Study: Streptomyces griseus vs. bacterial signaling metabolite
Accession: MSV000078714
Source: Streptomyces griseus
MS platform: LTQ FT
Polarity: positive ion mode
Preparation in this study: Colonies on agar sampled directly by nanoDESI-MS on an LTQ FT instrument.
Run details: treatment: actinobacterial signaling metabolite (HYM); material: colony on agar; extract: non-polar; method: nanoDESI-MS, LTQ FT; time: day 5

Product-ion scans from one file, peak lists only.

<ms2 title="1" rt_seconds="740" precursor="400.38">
<productMz>250.1431 270.1273 271.0958 298.0822 355.1548 381.1100 382.0273 383.0715</productMz>
<intensity>10 100 3 5 3 19 27 4</intensity>
</ms2>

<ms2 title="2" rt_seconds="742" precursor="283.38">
<productMz>140.0810 145.1305 150.1366 151.9798 154.0164 192.1411 211.1096 212.1383 223.1278 239.0321 247.2508 264.1103 265.0791 266.1527</productMz>
<intensity>12 8 12 49 58 9 64 8 8 13 30 16 100 28</intensity>
</ms2>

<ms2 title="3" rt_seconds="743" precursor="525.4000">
<productMz>180.9839 182.1768 345.2726 365.2276 366.1356 378.2141 435.3238 462.2836 476.4977 480.2628 481.3185 506.2680 507.2718 508.3005</productMz>
<intensity>12 13 19 11 21 20 10 9 15 14 23 30 100 41</intensity>
</ms2>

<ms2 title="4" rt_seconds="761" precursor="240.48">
<productMz>96.1145 108.0295 145.0442 170.1483 171.1670 182.0601 183.1367 184.0805 198.1573 210.1118 211.0542 212.2095 223.0056 225.1958</productMz>
<intensity>21 33 55 21 37 30 22 100 24 22 88 32 99 26</intensity>
</ms2>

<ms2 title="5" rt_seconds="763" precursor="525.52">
<productMz>366.3421 409.3239 410.2715 411.1675 426.3488 480.3086 481.4043 482.4494 490.4401 491.2567 495.3763 506.4079 507.2882 508.3962</productMz>
<intensity>15 15 9 15 10 25 17 10 10 16 11 59 100 52</intensity>
</ms2>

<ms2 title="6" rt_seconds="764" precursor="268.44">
<productMz>136.0761 164.8899 166.0246 180.8812 202.9900 208.8454 210.0471 224.0126 225.1757 249.1502 250.2043 251.1723 252.2081 253.1694</productMz>
<intensity>21 100 6 16 36 34 4 45 6 12 10 12 5 6</intensity>
</ms2>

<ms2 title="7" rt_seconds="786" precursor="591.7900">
<productMz>249.1799 451.3998 474.2702 477.2882 546.2857 547.2364 548.2114 572.3586 573.4131 574.4046</productMz>
<intensity>6 3 3 6 5 4 4 12 100 41</intensity>
</ms2>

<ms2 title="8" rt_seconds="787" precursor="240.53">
<productMz>108.0318 145.1504 146.1295 170.1481 171.1616 182.1650 183.1841 184.0550 185.2269 197.2028 210.1579 211.0573 222.1241 222.9955</productMz>
<intensity>34 37 16 18 25 39 31 78 17 17 18 66 23 100</intensity>
</ms2>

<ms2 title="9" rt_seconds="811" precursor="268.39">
<productMz>136.0945 164.9135 166.0773 181.0318 203.0010 204.1037 208.9592 221.1031 223.1342 224.0175 225.1855 249.1879 250.2590 251.1891</productMz>
<intensity>22 100 7 18 52 6 30 5 3 44 8 16 11 14</intensity>
</ms2>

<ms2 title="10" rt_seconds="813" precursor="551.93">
<productMz>208.0777 209.0479 210.0529 372.1291 435.2954 436.2471 437.3673 506.2080 507.2327 532.3779 533.3513 534.3229 536.3235 537.2189</productMz>
<intensity>47 24 32 29 100 22 35 19 24 54 68 100 30 46</intensity>
</ms2>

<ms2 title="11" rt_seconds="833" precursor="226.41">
<productMz>96.1105 98.1193 129.0976 151.9291 197.1630 207.1213 208.0374 209.0267 210.0260 211.1406</productMz>
<intensity>3 4 2 15 4 9 4 100 16 3</intensity>
</ms2>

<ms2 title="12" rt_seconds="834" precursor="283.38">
<productMz>140.0177 150.1091 151.1441 152.0612 154.1337 154.9025 168.9970 237.1684 239.0885 250.1258 264.1488 265.1458 266.1031 267.2826</productMz>
<intensity>27 35 22 78 88 11 12 16 18 26 21 100 64 13</intensity>
</ms2>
